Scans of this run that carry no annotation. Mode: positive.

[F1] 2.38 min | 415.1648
≤ 15 %: 189.0487, 191.0483, 217.0846, 228.0656, 229.0660, 238.0834, 246.0815, 247.0805, 264.0897, 265.0869, 319.1132, 413.1777. 15–50 %: 209.0518, 395.1599, 415.1663. > 50 %: 227.0611, 245.0740, 263.0826.

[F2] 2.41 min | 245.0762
≤ 15 %: 182.0210, 183.0458, 229.0916, 243.0763. 15–50 %: 147.0126, 165.0228, 171.0378, 189.0394, 197.0630, 201.0526, 203.0732, 207.0622, 209.1219, 213.0765, 241.0630. > 50 %: 209.0511, 227.0568, 245.0756.

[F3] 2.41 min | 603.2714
≤ 15 %: 209.0565, 228.0669, 246.0760, 264.0846, 417.1685, 433.1738. 15–50 %: 227.0629, 245.0730, 263.0846, 416.1678. > 50 %: 415.1636.

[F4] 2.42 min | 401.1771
≤ 15 %: 247.0972, 250.1094, 319.1501, 338.1639, 381.1791, 382.1818. 15–50 %: 211.0904, 229.0958, 231.0869, 249.0933, 339.1719, 355.1682, 369.0218, 373.1807, 384.1638, 399.1907. > 50 %: 337.1624, 383.1682.

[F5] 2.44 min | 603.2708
≤ 15 %: 228.0647, 246.0787, 264.0865, 417.1679, 433.1742. 15–50 %: 227.0613, 245.0728, 263.0847, 416.1682. > 50 %: 415.1648.

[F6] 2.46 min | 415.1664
≤ 15 %: 171.0378, 189.0518, 210.0632, 225.0452, 228.0682, 246.0784, 247.0775, 261.0540, 264.0859, 267.0890, 395.2118, 397.1785, 413.2283. 15–50 %: 209.0520, 263.0836, 415.1699. > 50 %: 227.0612, 245.0729.

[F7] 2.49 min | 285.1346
≤ 15 %: 152.0241, 169.0120, 177.0163, 189.0448, 211.0622, 213.0804, 225.0191, 228.0605, 229.0916, 231.0544, 253.0755, 261.0414, 263.0752, 278.9661. 15–50 %: 209.0518, 227.0614, 245.0679. > 50 %: 285.1346.

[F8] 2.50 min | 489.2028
≤ 15 %: 209.0555, 228.0656, 255.1208, 257.0742, 261.0470, 264.0946, 283.0803, 285.1348, 299.1019, 302.1035, 305.1020, 337.1334. 15–50 %: 227.0623, 263.0830, 320.1149. > 50 %: 245.0744, 301.0992, 319.1086.

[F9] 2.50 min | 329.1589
≤ 15 %: 171.0387, 228.0671, 247.0702, 253.0380, 264.0893, 273.0367, 292.0417, 293.0472, 311.0615. 15–50 %: 189.0439, 209.0527, 246.0734, 291.0530, 309.0607, 329.1590. > 50 %: 227.0614, 245.0736, 263.0832.

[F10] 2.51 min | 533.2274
≤ 15 %: 209.0504, 247.0927, 277.1010, 285.1329, 320.1280, 341.1330, 529.1470. 15–50 %: 227.0628, 245.0728, 267.1233, 286.1360, 364.1347, 530.1340. > 50 %: 263.0841, 301.0995, 319.1082, 345.1238, 363.1331.

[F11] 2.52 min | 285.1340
≤ 15 %: 169.0015, 181.0591, 207.0152, 225.1052, 243.0365, 250.0828, 263.9077, 278.9661. 15–50 %: 165.0310, 171.0378, 209.0483, 227.0605, 244.9483, 261.0451, 263.0832, 283.1552. > 50 %: 245.0704, 285.1325.

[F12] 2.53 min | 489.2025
≤ 15 %: 225.0191, 227.0617, 243.0564, 257.0521, 261.0313, 280.1492, 289.1209, 299.0605, 302.0992, 320.1114, 377.0510, 486.2487. 15–50 %: 209.0562, 245.0751, 255.1221, 263.0850. > 50 %: 301.0996, 319.1074.

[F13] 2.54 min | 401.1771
≤ 15 %: 227.0624, 231.0819, 309.0627, 319.1521, 357.1864. 15–50 %: 211.0924, 229.0863, 245.0740, 249.0933, 337.1628, 339.1769, 355.1760, 365.1568, 373.1826, 381.1775, 384.1676, 399.1866. > 50 %: 383.1666.

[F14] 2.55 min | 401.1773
≤ 15 %: 227.0628, 229.0901, 309.0611, 338.1679, 339.1837. 15–50 %: 211.0927, 231.0811, 245.0743, 249.0959, 319.1529, 337.1621, 355.1706, 365.1569, 373.1806, 381.1796, 384.1763, 399.1811. > 50 %: 383.1635.

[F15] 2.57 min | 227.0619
≤ 15 %: 165.0392. 15–50 %: 153.0275, 155.0491, 169.0098, 171.0459, 177.0248, 179.0428, 186.0506, 190.0452, 201.0559, 211.0651, 213.2347, 215.1259, 223.0537, 225.0669. > 50 %: 189.0448, 209.0544, 227.0644.

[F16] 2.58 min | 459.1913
≤ 15 %: 209.0529, 211.0694, 229.0819, 231.0613, 267.1179, 377.1941, 416.1659, 421.1802, 457.2065. 15–50 %: 227.0639, 247.0884, 263.0844, 271.0906, 290.1055, 307.1099, 415.1642. > 50 %: 245.0725, 289.0975.

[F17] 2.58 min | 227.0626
≤ 15 %: 141.0687, 153.0276, 173.0528, 181.0505, 183.0285, 191.0360, 193.0447, 195.0336, 197.0417, 201.0492, 212.0357. 15–50 %: 151.0119, 171.0317, 189.0470, 202.0753, 207.0497. > 50 %: 209.0528, 227.0603.

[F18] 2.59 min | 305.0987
≤ 15 %: 153.0251, 157.0957, 171.0408, 191.0395, 208.0816, 213.0168, 236.0518, 249.1160, 260.1966. 15–50 %: 189.0474, 246.0797, 264.0941, 273.0358, 288.1922. > 50 %: 209.0530, 227.0616, 245.0752, 263.0861.

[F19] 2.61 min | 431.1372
≤ 15 %: 187.0090, 223.0698, 227.0672, 231.0835, 246.0626, 259.0482, 262.0476, 271.0851, 277.0476, 412.1272, 413.1228, 428.7412, 431.1424. 15–50 %: 225.0235, 243.0326, 279.0580, 429.2031. > 50 %: 261.0419.

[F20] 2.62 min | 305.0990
≤ 15 %: 179.0465, 189.0457, 190.0540, 201.0434, 212.0450, 215.0724, 217.0625, 249.0657, 264.0796, 281.0888, 288.1901, 305.1024. 15–50 %: 209.0564, 228.0635, 246.0808. > 50 %: 227.0620, 245.0733, 263.0845.

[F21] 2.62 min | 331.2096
≤ 15 %: 171.0374, 189.0466, 190.0452, 209.0499, 210.0489, 228.0611, 233.0799, 246.0781, 249.0968, 264.0861, 293.0470, 301.0954, 311.0626, 329.1973. 15–50 %: 227.0590, 245.0737, 263.0855. > 50 %: 331.2121.

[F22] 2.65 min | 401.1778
≤ 15 %: 213.0737, 229.0947, 249.0944, 319.1518, 338.1638, 356.1714, 357.1797, 365.1564, 373.1814, 381.1750, 399.1908. 15–50 %: 211.0967, 231.0842, 337.1598, 339.1765, 355.1706, 384.1682. > 50 %: 383.1675.

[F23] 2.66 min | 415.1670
≤ 15 %: 153.0250, 171.0343, 189.0472, 191.0483, 210.0580, 228.0662, 233.0861, 246.0777, 247.0774, 264.0889, 265.0854. 15–50 %: 209.0514, 415.1650. > 50 %: 227.0625, 245.0725, 263.0848.

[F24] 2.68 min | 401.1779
15–50 %: 211.0891, 227.0565, 229.0935, 230.0977, 231.0835, 239.8768, 247.0977, 289.0963, 309.0590, 319.1501, 337.1615, 355.1739, 356.1695, 365.1616, 381.1901, 384.1674. > 50 %: 383.1687, 399.1992.

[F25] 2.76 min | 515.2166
≤ 15 %: 239.0944, 255.1232, 258.0995, 269.0969, 279.1173, 284.0939, 302.1023, 495.2245. 15–50 %: 227.0647, 245.0748, 257.1075, 263.0809, 271.0929, 319.1074, 515.2113. > 50 %: 283.0899, 289.0982, 301.0986.

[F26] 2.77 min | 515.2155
≤ 15 %: 233.0795, 239.0963, 319.1044, 357.1248, 495.2199. 15–50 %: 209.0534, 227.0617, 245.0739, 263.0889, 267.1213, 271.0932, 283.0894, 289.0982, 302.0991, 512.2325, 513.2333, 515.2213. > 50 %: 301.0998.

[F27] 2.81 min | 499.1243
≤ 15 %: 219.0166, 248.0808, 255.1008, 267.0937, 292.9131, 298.1071, 301.0883, 317.0807, 321.1129, 350.1829, 358.0607, 360.3804, 361.1432, 497.0951. 15–50 %: 237.0793, 349.1869, 497.2037. > 50 %: 499.1207.

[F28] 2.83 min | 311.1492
15–50 %: 185.9376, 187.0257, 238.0441, 247.1179, 251.0616, 258.8972, 259.1168, 270.1050, 276.9057, 290.1377, 293.1754, 295.9099. > 50 %: 245.1179, 269.1017, 285.1174, 294.1839, 294.9130, 301.0992.

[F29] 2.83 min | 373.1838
≤ 15 %: 214.1013, 235.0520, 245.1079, 251.9363, 253.0755, 258.0586, 268.9225, 281.8910, 283.1061, 285.1754, 301.0912, 302.2153, 318.8588, 333.1203, 356.8855. 15–50 %: 313.2055, 354.8824. > 50 %: 373.1857.

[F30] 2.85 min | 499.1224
≤ 15 %: 149.0289, 194.0557, 226.0530, 237.0743, 267.0160, 284.0677, 289.0786, 301.0994, 308.0388, 327.9516, 328.1534, 337.0175, 340.7138, 350.1933. 15–50 %: 267.0961, 349.1877, 497.2018. > 50 %: 499.1221.

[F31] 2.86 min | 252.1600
≤ 15 %: 150.0344, 205.9538, 208.9837, 216.9367, 219.0543, 245.0580, 249.0859. 15–50 %: 181.0076, 198.9310, 204.0737, 213.0486, 216.0511, 234.9547, 236.9929, 250.2038, 252.1588. > 50 %: 235.9952, 237.9893.

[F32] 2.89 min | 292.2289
≤ 15 %: 199.0601, 207.0347, 233.0839, 234.9464, 237.0843, 239.0778, 252.1030, 252.8626, 254.2126, 255.0975, 258.1508, 261.1044, 272.9305, 275.1156, 284.0785, 289.2914. 15–50 %: 200.1679. > 50 %: 292.2291.

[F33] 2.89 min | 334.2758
≤ 15 %: 170.2218, 210.2296, 224.1976, 237.0714, 243.2154, 245.0743, 252.1279, 273.0358, 277.1485, 304.1021, 315.9313. 15–50 %: 240.1949, 242.2167, 276.9091, 294.9205, 312.9323, 332.2605. > 50 %: 334.2791.

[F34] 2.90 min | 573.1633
≤ 15 %: 243.0792, 254.1109, 263.1355, 267.0478, 270.1365, 309.0962, 329.1265, 333.0887, 340.8079, 350.1303, 359.1370, 363.1191, 383.1574, 407.7927, 509.8925. 15–50 %: 361.1068, 571.2554. > 50 %: 573.1642.

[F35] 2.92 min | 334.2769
≤ 15 %: 188.0382, 228.2317, 241.2016, 243.2186, 244.2420, 271.9520, 294.0348, 295.2305, 295.9236, 312.9310, 317.1675. 15–50 %: 240.2006, 242.2144, 258.8998, 276.9113, 294.9199, 332.2581. > 50 %: 334.2788.

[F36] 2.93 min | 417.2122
≤ 15 %: 208.0724, 211.0251, 221.1063, 224.8948, 241.0771, 250.9909, 270.1340, 275.1888, 277.0955, 315.0934, 325.1180, 333.1170, 359.1040, 377.1254, 381.0267, 414.2339, 415.2109. > 50 %: 417.2108.

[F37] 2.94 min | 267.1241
15–50 %: 153.1343, 178.9211, 181.0419, 193.0437, 203.9462, 209.0515, 224.1021, 227.0604, 233.0906, 239.1141, 242.1331, 257.1114, 258.1136, 260.0592, 262.0470, 262.9972, 265.0783. > 50 %: 267.1245.

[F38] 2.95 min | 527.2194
≤ 15 %: 149.0289, 245.0981, 255.0962, 257.1104, 262.9248, 267.1129, 275.1111, 302.1005, 307.1444, 311.0781, 319.1056, 320.1180, 523.1817, 525.1929. 15–50 %: 284.0969, 527.2167. > 50 %: 283.0914, 301.0963.

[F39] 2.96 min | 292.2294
≤ 15 %: 170.0971, 173.0528, 193.9491, 200.1688, 205.0164, 206.0453, 229.0871, 230.1832, 245.1099, 246.0973, 249.0054, 249.1362, 251.0616, 272.2044, 276.9151, 283.0915, 290.2181. > 50 %: 292.2260.

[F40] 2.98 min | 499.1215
≤ 15 %: 149.0289, 193.0549, 235.0026, 237.0817, 238.0913, 245.0780, 253.0958, 259.0744, 267.0843, 273.0674, 277.0605, 280.0598, 283.0898, 284.1000, 289.0659, 294.1909, 301.0993. > 50 %: 499.1217.

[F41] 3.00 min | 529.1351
≤ 15 %: 149.0256, 209.0482, 263.0659, 267.0844, 283.0851, 297.0934, 301.1006, 307.0801, 319.0921, 323.0470, 327.1068, 340.1375, 343.1417, 413.0875, 455.0967, 473.0915, 527.2617. > 50 %: 529.1336.

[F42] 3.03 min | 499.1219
≤ 15 %: 149.0296, 231.0667, 237.0768, 259.0852, 268.0903, 277.0966, 281.1423, 289.0776, 297.1004, 308.0801, 315.1119, 363.0233, 436.2044, 455.0974, 497.2440. 15–50 %: 193.0510, 267.0902. > 50 %: 499.1205.

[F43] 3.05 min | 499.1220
≤ 15 %: 149.0277, 193.0516, 232.0729, 237.0791, 238.0852, 241.0823, 255.0874, 258.0586, 263.0897, 267.0875, 268.0947, 273.0602, 277.0995, 289.0776, 315.1194, 351.1081, 496.2037. > 50 %: 499.1222.

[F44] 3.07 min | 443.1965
≤ 15 %: 213.0393, 225.0726, 231.0610, 242.0813, 261.0896, 278.0988, 300.8649, 343.1127, 345.1541, 375.0715, 383.1494, 385.2141, 407.2008. 15–50 %: 223.0666, 441.2140. > 50 %: 241.0767, 259.0872, 277.1000.

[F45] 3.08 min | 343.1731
≤ 15 %: 167.0404, 203.0634, 205.0583, 224.0692, 229.0790, 242.0836, 260.0857, 267.0553, 278.1026, 303.1162, 305.0733, 341.1604. 15–50 %: 223.0658, 323.0755. > 50 %: 241.0765, 259.0903, 277.0992, 343.1738.

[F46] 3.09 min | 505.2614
≤ 15 %: 177.0842, 193.0557, 223.0730, 237.0223, 241.0759, 255.1281, 258.0288, 265.1070, 277.0945, 279.1105, 295.1038, 301.0572, 325.2329, 381.0964, 443.1925, 471.2033, 503.1875. > 50 %: 505.2649.

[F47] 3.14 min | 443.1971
≤ 15 %: 185.0519, 203.0630, 211.0715, 232.0729, 242.0833, 243.0925, 260.0923, 275.0669, 278.0986, 295.1096, 357.0536, 375.0751, 441.2012. 15–50 %: 223.0677, 443.2009. > 50 %: 241.0778, 259.0882, 277.0987.

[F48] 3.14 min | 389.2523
≤ 15 %: 193.0979, 200.1949, 226.0722, 229.1000, 239.1468, 241.0715, 245.1013, 259.0822, 261.0985, 265.1041, 269.1570, 273.1450, 281.0889, 286.1343, 351.1706, 373.1985, 387.2096. > 50 %: 389.2515.

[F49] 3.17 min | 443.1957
≤ 15 %: 197.0596, 205.0600, 224.0735, 227.0543, 229.0723, 257.1412, 258.0425, 278.1019, 299.0654, 375.0553, 376.0657, 381.1633, 441.1907. 15–50 %: 223.0689, 260.0960. > 50 %: 241.0769, 259.0902, 277.0979.

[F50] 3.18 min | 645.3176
15–50 %: 255.0895, 259.0886, 263.0799, 277.1097, 290.0617, 351.1826, 362.6590, 397.9793, 399.1266, 429.6656, 441.0597, 444.2007, 454.5529, 530.5370, 545.7083, 594.5864, 643.3313. > 50 %: 443.1923.

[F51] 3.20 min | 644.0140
15–50 %: 193.0407, 299.1095, 301.0971, 353.3840, 361.1645, 397.1501, 399.1518, 410.1131, 415.1561, 471.1047, 475.5287, 487.1361, 531.0070, 552.1901, 619.2404, 640.3384. > 50 %: 641.3326, 644.0159.

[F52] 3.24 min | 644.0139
15–50 %: 257.1480, 272.2990, 273.0780, 290.1350, 336.0917, 345.1327, 353.1014, 355.1477, 359.0988, 397.1227, 402.9636, 449.6600, 450.0115, 489.0232, 506.4151, 527.8446. > 50 %: 641.3549, 644.0204.

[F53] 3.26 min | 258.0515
15–50 %: 146.1251, 150.0188, 158.0158, 180.9133, 185.0521, 204.0737, 212.9871, 215.0257, 221.0684, 249.0109, 253.9555, 254.8838, 256.0963. > 50 %: 198.9325, 234.9505, 243.0862, 254.9621, 256.1881.

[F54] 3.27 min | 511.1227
≤ 15 %: 237.0812, 251.9006, 258.0438, 259.0889, 264.0630, 279.1536, 299.0351, 329.1353, 333.1008, 347.1148, 363.1035, 366.1270, 383.0652, 385.1077, 481.1158, 507.1825, 508.2177. > 50 %: 511.1231.

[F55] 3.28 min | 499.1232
≤ 15 %: 149.0268, 150.0278, 194.0583, 233.0402, 238.0812, 258.0484, 267.0906, 268.0959, 277.0709, 289.0734, 425.0920, 426.0900, 455.0918, 496.2455, 497.2258. 15–50 %: 193.0541, 237.0782. > 50 %: 499.1217.

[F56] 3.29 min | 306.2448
≤ 15 %: 173.0612, 192.0659, 199.0662, 202.1297, 212.0690, 215.1855, 220.0460, 223.0727, 235.0223, 245.8870, 249.9417, 257.0867, 261.0779, 273.0939, 273.1728, 277.0742. 15–50 %: 214.1823. > 50 %: 306.2464.

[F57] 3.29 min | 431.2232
≤ 15 %: 138.0192, 199.0361, 223.0061, 235.1810, 237.1552, 263.0804, 277.0212, 277.0955, 297.1613, 301.0241, 310.1232, 326.0842, 356.9860, 371.2419, 393.0858, 428.2352. 15–50 %: 258.0508. > 50 %: 431.2269.

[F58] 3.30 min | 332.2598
≤ 15 %: 178.1376, 227.0701, 228.2338, 241.0788, 242.2124, 275.0792, 275.1170, 278.1682, 281.1379, 284.1322, 294.9198, 298.0961, 299.3741, 320.1602. 15–50 %: 240.1990, 241.2044, 330.3315. > 50 %: 332.2590.

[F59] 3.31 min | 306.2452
≤ 15 %: 128.8970, 141.0006, 159.0270, 221.1253, 231.0499, 239.0384, 240.1073, 255.0670, 261.1088, 263.9077, 265.1241, 268.2226, 269.9165, 276.1095, 294.9239, 304.1466. 15–50 %: 214.1845. > 50 %: 306.2438.

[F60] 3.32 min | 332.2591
15–50 %: 151.0746, 218.1495, 223.1870, 226.2160, 232.0826, 240.1237, 248.0856, 260.9543, 272.8884, 276.9120, 279.1170, 283.1188, 293.2187, 294.9163, 299.9107, 312.9330. > 50 %: 240.2002, 330.3363.

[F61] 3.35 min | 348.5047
> 50 %: 211.0583, 225.0509, 230.0672, 232.0438, 235.9832, 245.1551, 247.0077, 255.1130, 261.0985, 283.1492, 284.1645, 285.1045, 285.1930, 291.1639, 292.9960, 304.2467, 316.0900, 346.3217.

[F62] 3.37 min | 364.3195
≤ 15 %: 191.0395, 207.0806, 215.0320, 228.0632, 233.0450, 240.0151, 256.2607, 265.0851, 271.2429, 283.0995, 319.0776, 343.1774. 15–50 %: 254.2480, 270.2450, 272.2579, 361.1691. > 50 %: 362.3052, 364.3182.

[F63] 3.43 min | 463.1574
≤ 15 %: 199.0332, 227.0508, 255.0951, 257.1120, 273.1833, 278.1151, 285.1294, 289.1052, 304.1349, 341.1123, 342.8232, 348.1668, 348.9404, 349.3573, 358.0970, 421.2209. 15–50 %: 263.0575. > 50 %: 463.1559.

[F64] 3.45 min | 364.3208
≤ 15 %: 238.2573, 239.0252, 256.2665, 262.8731, 270.2493, 271.2415, 272.1293, 273.2619, 281.1347, 285.1381, 287.0947, 307.1891, 309.1922, 358.7849. 15–50 %: 254.2522, 272.2616, 362.3052. > 50 %: 364.3178.

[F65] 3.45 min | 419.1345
≤ 15 %: 187.0984, 217.9989, 219.0963, 237.0936, 243.0465, 245.1399, 310.1008, 316.8951, 318.8815, 326.2272, 332.1670, 367.9955, 368.1300, 374.0810, 379.1577, 417.2217. 15–50 %: 233.0432. > 50 %: 419.1321.

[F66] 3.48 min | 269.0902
15–50 %: 189.0405, 197.0597, 209.9339, 216.1394, 217.0682, 241.0828, 243.1061, 249.0356, 251.0010, 257.1480, 264.9131, 267.2144. > 50 %: 160.9944, 209.0555, 227.0572, 245.0723, 261.0508, 263.0879.

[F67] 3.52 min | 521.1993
≤ 15 %: 194.0734, 261.1223, 284.1215, 297.1221, 365.1640, 381.1711, 399.0918, 440.7963. 15–50 %: 233.1910, 275.1203, 324.1674, 325.2419, 338.9746, 345.1235, 347.2053, 374.0982, 519.2923. > 50 %: 521.2072.

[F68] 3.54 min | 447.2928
≤ 15 %: 149.0309, 193.0520, 213.1104, 233.0437, 235.0925, 237.0781, 238.0809, 263.0586, 267.0903, 271.0488, 272.1368, 275.1194, 287.0879, 289.0879, 345.1217, 355.1248, 445.1498. > 50 %: 447.2932.

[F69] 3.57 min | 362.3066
≤ 15 %: 212.2028, 225.1913, 228.2349, 231.0889, 243.1008, 245.0900, 252.2469, 254.2503, 269.2443, 271.2488, 272.2609, 273.1111, 281.1393, 282.1556. 15–50 %: 268.2314, 270.2447, 360.2898. > 50 %: 362.3071.

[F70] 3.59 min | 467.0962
≤ 15 %: 149.0283, 193.0519, 211.0344, 229.1452, 235.0463, 255.0959, 257.1483, 268.0291, 273.0980, 278.0938, 291.1202, 319.0843, 320.0952, 349.1871, 376.3453, 465.2122. 15–50 %: 237.0814. > 50 %: 467.0963.

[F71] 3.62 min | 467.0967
≤ 15 %: 149.0289, 193.0553, 231.0982, 237.0871, 263.0835, 267.0921, 273.1172, 289.0747, 294.0816, 311.1829, 319.0861, 384.0639, 400.8840, 403.1154, 445.2373, 464.0749, 465.2143. > 50 %: 467.0947.

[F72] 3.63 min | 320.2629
≤ 15 %: 178.9894, 204.0191, 216.0926, 229.0809, 229.2052, 243.0862, 255.0976, 258.9565, 267.1693, 275.0408, 277.1167, 288.2191, 291.1117, 301.2188, 314.9237, 317.3151. 15–50 %: 228.1980. > 50 %: 320.2608.

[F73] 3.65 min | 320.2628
≤ 15 %: 173.0947, 184.0779, 207.0584, 229.2044, 230.1252, 238.1056, 244.1409, 246.0569, 249.1161, 258.0176, 260.9463, 273.1201, 276.1943, 282.2443, 284.1645, 318.2747. 15–50 %: 228.1994. > 50 %: 320.2610.

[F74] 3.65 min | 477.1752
≤ 15 %: 176.0424, 215.1303, 227.0701, 233.0426, 245.1334, 247.0779, 261.1139, 268.1287, 297.1008, 305.0143, 305.1257, 311.1130, 349.1190, 397.8521, 474.2606, 475.2605. 15–50 %: 263.0563. > 50 %: 477.1739.

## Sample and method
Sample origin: Cyanobacteria
MS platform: microTOF LC
Preparation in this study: Crude extracts and 75% and 100% MeOH fractions after C8 chromatography; analysed by LC-MS on a microTOF LC instrument.
This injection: setting: freshwater; method: microTOF LC; material: culture extract
Project: Freshwater Cyanobacteria Crudes and Fractions University of Hawaii at Manoa
Keywords: Freshwater Cyanobacteria
